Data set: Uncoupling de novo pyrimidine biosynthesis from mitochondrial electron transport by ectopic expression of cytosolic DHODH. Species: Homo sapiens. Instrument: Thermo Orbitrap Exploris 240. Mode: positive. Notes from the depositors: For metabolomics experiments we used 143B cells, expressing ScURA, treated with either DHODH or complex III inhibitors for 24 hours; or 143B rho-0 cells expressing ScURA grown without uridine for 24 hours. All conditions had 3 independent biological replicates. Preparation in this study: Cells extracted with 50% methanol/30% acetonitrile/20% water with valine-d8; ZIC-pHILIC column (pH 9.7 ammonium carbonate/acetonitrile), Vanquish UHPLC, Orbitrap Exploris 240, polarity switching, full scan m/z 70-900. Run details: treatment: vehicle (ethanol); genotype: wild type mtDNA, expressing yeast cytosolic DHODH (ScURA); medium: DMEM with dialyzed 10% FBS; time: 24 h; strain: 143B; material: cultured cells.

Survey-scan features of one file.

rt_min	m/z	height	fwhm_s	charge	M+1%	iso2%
16.62	158.961	1.4e5	104	-	-	-
16.64	280.994	2.7e5	94	1	14	16
16.64	212.088	9.1e4	36	-	-	-
16.64	289.237	6.5e4	148	-	-	-
16.65	257.978	2.7e5	92	-	-	-
16.67	193.998	1.1e6	114	-	-	-
16.67	212.098	1.9e5	4	-	-	-
16.67	176.974	1.7e5	6	-	-	-
16.67	574.839	1.0e5	72	-	-	-
16.67	308.091	8.8e4	68	-	-	-
16.67	596.821	7.4e4	79	-	-	-
16.68	195.123	6.0e5	503	-	-	-
16.70	104.071	9.3e5	7	-	-	-
16.71	550.869	1.5e5	57	-	-	-
16.71	376.893	8.0e4	70	-	-	-
16.73	393.920	1.1e5	67	-	-	-
16.73	87.044	6.6e4	228	-	-	-
16.75	726.846	2.1e5	68	-	-	-
16.75	412.864	1.1e5	83	-	-	-
16.75	434.846	7.0e4	98	-	-	-
16.76	353.939	8.2e4	62	-	-	-
16.78	284.197	7.1e5	100	-	-	-
16.78	398.875	1.3e5	84	-	-	-
16.78	390.882	1.0e5	68	-	-	-
16.78	213.095	9.8e4	87	-	-	-
16.78	418.869	7.8e4	100	-	-	-
16.79	273.955	1.1e5	72	-	-	-
16.79	212.102	1.0e5	32	-	-	-
16.79	296.971	6.5e4	76	-	-	-
16.82	284.170	1.8e5	494	-	-	-
16.82	420.857	1.2e5	110	-	-	-
16.84	566.845	1.0e5	57	-	-	-
16.84	175.096	7.9e4	265	-	-	-
16.84	352.941	7.3e4	22	-	-	-
16.86	212.103	7.9e4	5	-	-	-
16.86	315.942	7.7e4	90	-	-	-
16.87	104.071	9.5e5	7	-	-	-
16.87	374.905	1.3e5	75	1	16	-
16.87	354.939	8.4e4	68	-	-	-
16.87	299.258	7.6e4	195	-	-	-
16.87	98.071	6.6e4	7	-	-	-
16.89	550.881	7.7e5	78	1	5	-
16.89	528.899	6.0e5	64	-	-	-
16.89	704.863	1.5e5	60	-	-	-
16.89	552.857	1.0e5	57	-	-	-
16.89	150.112	1.0e5	214	-	-	-
16.90	194.118	2.0e5	246	-	-	-
16.90	285.200	1.3e5	93	-	-	-
16.95	190.107	5.0e5	188	-	-	-
16.95	259.966	1.1e5	92	-	-	-
16.95	176.967	8.1e4	19	-	-	-
16.96	286.213	8.0e4	110	-	-	-
16.98	271.227	1.4e5	189	-	-	-
16.98	588.826	9.8e4	62	-	-	-
16.98	416.873	7.9e4	100	-	-	-
17.00	148.097	1.2e5	223	-	-	-
17.00	610.808	7.0e4	64	-	-	-
17.01	392.915	1.3e5	68	-	-	-
17.01	257.948	1.2e5	108	-	-	-
17.01	157.988	6.5e4	163	-	-	-
17.03	396.887	2.0e5	82	-	-	-
17.03	256.175	1.1e5	266	-	-	-
17.04	104.071	9.7e5	10	-	-	-
17.04	302.976	1.3e5	114	-	-	-
17.06	196.080	1.0e5	113	-	-	-
17.06	431.909	9.1e4	67	-	-	-
17.09	279.960	7.4e4	103	-	-	-
17.11	257.153	1.1e5	80	-	-	-
17.12	212.090	1.2e5	37	-	-	-
17.12	212.102	9.1e4	36	-	-	-
17.15	255.945	2.3e5	88	-	-	-
17.15	176.974	1.2e5	6	-	-	-
17.18	295.937	8.2e4	86	-	-	-
17.20	97.991	2.0e5	148	-	-	-
17.22	75.100	1.9e5	170	-	-	-
17.22	428.276	1.1e5	71	-	-	-
17.25	139.018	1.2e5	160	-	-	-
17.25	276.931	6.7e4	90	-	-	-
17.26	220.935	1.1e6	43	-	-	-
17.26	277.927	1.4e5	104	-	-	-
17.33	841.868	9.7e4	9	-	-	-
17.34	212.099	1.5e5	5	-	-	-
17.34	841.784	1.0e5	10	-	-	-
17.39	239.139	1.0e6	240	-	-	-
17.40	227.201	9.0e4	235	-	-	-
17.43	396.332	1.2e5	34	1	21	-
17.47	293.222	8.3e4	24	-	-	-
17.48	238.129	7.7e4	499	-	-	-
17.48	290.269	6.2e4	22	-	-	-
17.50	220.133	3.1e5	29	1	14	-
17.50	234.185	1.7e5	26	1	20	-
17.50	212.099	1.3e5	6	-	-	-
17.50	161.096	1.2e5	30	-	-	-
17.51	403.233	6.9e4	13	-	-	-
17.51	243.207	6.7e4	36	-	-	-
17.58	217.107	9.0e4	408	-	-	-
17.58	350.290	7.3e4	426	-	-	-
17.58	194.154	6.4e4	51	-	-	-
17.59	327.008	3.7e5	24	1	11	97
17.59	410.041	1.3e5	111	-	-	-
17.59	314.269	6.2e4	71	-	-	-
17.61	304.248	1.2e5	17	-	-	-
17.62	247.227	1.8e5	217	-	-	-
17.62	199.169	1.6e5	23	1	17	-
17.62	331.002	1.2e5	21	-	-	-
17.62	287.222	8.0e4	14	-	-	-
17.64	259.190	7.9e4	17	-	-	-
17.64	361.343	7.1e4	13	-	-	-
17.64	264.253	6.7e4	23	-	-	-
17.65	168.946	5.5e5	4	-	-	-
17.65	62.982	4.8e5	4	-	-	-
17.65	234.918	4.5e5	4	-	-	-
17.65	274.910	2.3e5	4	-	-	-
17.65	144.927	2.3e5	4	-	-	-
17.65	156.991	1.6e5	79	-	-	-
17.65	238.180	1.3e5	31	-	-	-
17.65	316.188	1.0e5	18	-	-	-
17.65	115.964	9.0e4	126	-	-	-
17.67	264.899	4.6e5	59	-	-	-
17.67	286.881	2.0e5	7	-	-	-
17.67	462.845	1.6e5	38	-	-	-
17.67	316.285	1.3e5	22	1	22	-
17.67	278.211	9.8e4	15	-	-	-
17.67	326.874	7.9e4	4	-	-	-
17.67	638.810	6.7e4	39	-	-	-
17.69	225.168	2.1e5	23	-	-	-
17.69	223.180	1.9e5	34	-	-	-
17.69	197.128	1.6e5	25	-	-	-
17.69	253.191	6.8e4	28	-	-	-
17.70	228.196	2.9e5	48	1	15	-
17.70	149.023	2.2e5	16	-	-	-
17.70	232.181	1.2e5	18	-	-	-
17.70	388.227	1.1e5	19	1	32	-
17.70	209.154	1.1e5	25	-	-	-
17.70	205.086	8.2e4	13	-	-	-
17.70	269.211	6.6e4	496	-	-	-
17.70	222.149	6.2e4	15	-	-	-
17.72	279.159	8.0e5	15	1	18	-
17.72	324.217	2.4e5	15	1	20	-
17.72	236.201	8.8e4	18	-	-	-
17.73	298.274	8.8e4	19	-	-	-
17.73	235.181	8.6e4	16	-	-	-
17.73	280.873	6.8e4	65	-	-	-
17.75	181.134	9.9e4	29	-	-	-
17.75	280.264	6.5e4	15	-	-	-
17.76	209.173	3.0e5	22	-	-	-
17.76	298.912	6.7e4	70	-	-	-
17.78	275.175	3.0e5	17	1	18	-
17.78	258.243	1.1e5	18	-	-	-
17.78	182.118	9.1e4	27	-	-	-
17.78	432.023	8.2e4	78	-	-	-
17.78	245.201	6.3e4	14	-	-	-
17.79	225.196	2.6e5	42	1	13	-
17.79	212.098	1.2e5	4	-	-	-
17.79	254.248	1.2e5	13	1	20	-
17.81	272.258	3.0e5	28	1	17	-
17.81	231.186	1.4e5	19	-	-	-
17.81	87.092	7.2e4	118	-	-	-
17.84	112.087	6.6e4	112	-	-	-
17.87	111.092	1.6e5	101	-	-	-
17.87	391.284	8.3e4	20	-	-	-
17.89	194.085	9.8e5	13	-	-	-
17.90	220.935	1.1e6	9	-	-	-
17.90	247.181	8.6e4	16	-	-	-
17.90	464.374	6.9e4	23	-	-	-
17.94	419.316	1.1e5	24	1	33	-
17.94	220.170	7.9e4	20	-	-	-
17.97	431.384	6.2e4	17	-	-	-
18.00	680.481	1.9e5	35	-	-	-
18.01	708.512	1.2e5	36	-	-	-
18.03	383.400	1.4e5	17	-	-	-
18.08	338.342	6.2e5	18	1	25	-
18.08	663.454	1.0e5	40	1	44	-
18.09	340.894	8.3e4	79	-	-	-
18.12	310.192	1.6e5	20	1	22	-
18.12	681.484	8.6e4	35	-	-	-
18.12	709.516	6.5e4	35	1	29	-
18.19	340.882	6.9e4	5	-	-	-
18.20	274.274	9.3e4	19	-	-	-
18.25	162.929	7.1e4	101	-	-	-
18.28	113.107	2.7e5	127	-	-	-
18.30	158.165	7.3e4	157	-	-	-
18.36	202.922	1.0e5	98	-	-	-
18.38	194.085	6.3e5	10	-	-	-
18.63	128.954	5.6e5	17	-	-	-
18.63	85.076	2.8e5	4	-	-	-
18.63	103.087	1.6e5	4	-	-	-
18.63	98.071	6.7e4	6	-	-	-
18.68	226.905	6.2e4	86	-	-	-
18.75	194.085	4.9e5	12	-	-	-
18.76	171.113	9.6e5	7	-	-	-
18.76	186.912	8.2e4	109	-	-	-
18.78	234.918	2.5e5	191	-	-	-
18.79	115.123	3.4e5	148	-	-	-
18.86	85.076	2.4e5	4	-	-	-
18.86	274.910	1.7e5	147	-	-	-
18.86	103.087	1.2e5	4	-	-	-
18.91	128.954	5.7e5	34	-	-	-
18.97	171.113	8.9e5	19	-	-	-
18.97	194.085	4.6e5	6	-	-	-
18.97	250.892	6.6e4	178	-	-	-
18.99	315.301	4.3e5	36	1	20	-
19.05	194.085	4.4e5	6	-	-	-
19.12	194.085	4.2e5	6	-	-	-
19.23	85.076	2.9e5	4	-	-	-
19.23	103.087	1.5e5	4	-	-	-
19.23	98.071	1.0e5	4	-	-	-
19.36	171.113	7.5e5	7	-	-	-
19.59	171.149	5.2e5	317	-	-	-
19.60	194.085	4.1e5	20	-	-	-
19.64	128.954	4.7e5	5	-	-	-
19.64	212.212	1.3e5	179	-	-	-
19.64	143.154	8.9e4	210	-	-	-
19.67	230.248	7.7e4	38	1	16	-
19.75	85.076	5.3e5	5	-	-	-
19.75	98.071	2.5e5	4	-	-	-
19.75	103.087	1.9e5	5	-	-	-
19.81	194.085	3.6e5	4	-	-	-
20.01	171.113	7.2e5	7	-	-	-
20.01	128.954	4.5e5	8	-	-	-
20.07	194.085	3.0e5	4	-	-	-
20.09	171.149	5.0e5	5	-	-	-
20.11	128.954	4.6e5	19	-	-	-
20.12	85.076	3.4e5	4	-	-	-
20.12	98.071	2.2e5	4	-	-	-
20.12	103.087	1.5e5	4	-	-	-
20.17	171.113	7.4e5	11	-	-	-
20.21	194.085	3.4e5	9	-	-	-
20.37	128.954	4.3e5	6	-	-	-
20.45	194.085	3.4e5	20	-	-	-
20.47	128.954	4.2e5	7	-	-	-
20.63	128.954	4.2e5	16	-	-	-
20.64	194.085	3.6e5	7	-	-	-
20.68	171.113	8.7e5	35	-	-	-
20.84	171.113	9.1e5	4	-	-	-
20.87	194.085	3.6e5	9	-	-	-
20.97	85.076	5.5e5	4	-	-	-
20.97	128.954	3.9e5	4	-	-	-
20.97	98.071	2.6e5	4	-	-	-
20.97	103.087	2.2e5	4	-	-	-
20.98	171.113	9.7e5	16	-	-	-
21.02	171.149	5.1e5	82	-	-	-
21.02	128.954	3.9e5	6	-	-	-
21.03	85.076	4.8e5	4	-	-	-
21.03	194.085	3.7e5	6	-	-	-
21.03	103.087	1.8e5	4	-	-	-
21.23	85.076	6.8e5	4	-	-	-
21.23	103.087	2.3e5	4	-	-	-
21.23	98.071	2.1e5	4	-	-	-
21.23	101.071	8.6e4	4	-	-	-
21.24	171.113	9.9e5	9	-	-	-
21.29	85.076	2.9e5	4	-	-	-
21.29	103.087	1.3e5	4	-	-	-
21.34	234.077	5.8e5	195	-	-	-
21.35	128.954	3.9e5	25	-	-	-
21.40	171.113	1.1e6	9	-	-	-
21.45	194.085	3.7e5	22	-	-	-
21.71	239.139	8.7e5	36	-	-	-
21.71	194.085	4.2e5	13	-	-	-
21.85	130.159	1.9e5	97	-	-	-
21.92	194.085	4.1e5	8	-	-	-
21.97	239.139	9.0e5	60	-	-	-
22.01	128.954	3.5e5	21	-	-	-
22.06	104.071	9.7e5	31	-	-	-
22.08	171.149	4.8e5	10	-	-	-
22.13	171.149	4.6e5	14	-	-	-
22.16	194.085	4.1e5	5	-	-	-
22.22	104.071	1.0e6	11	-	-	-
22.26	194.085	4.0e5	6	-	-	-
22.32	128.954	3.2e5	13	-	-	-
22.37	104.071	1.0e6	10	-	-	-
22.45	103.087	2.0e5	8	-	-	-
22.47	98.071	1.5e5	8	-	-	-
22.56	85.076	7.1e5	4	-	-	-
22.56	103.087	2.9e5	4	-	-	-
22.56	98.071	2.0e5	4	-	-	-
22.56	101.071	8.8e4	4	-	-	-
22.59	104.071	1.1e6	7	-	-	-
22.71	194.085	4.4e5	23	-	-	-
22.93	86.060	1.1e5	482	-	-	-
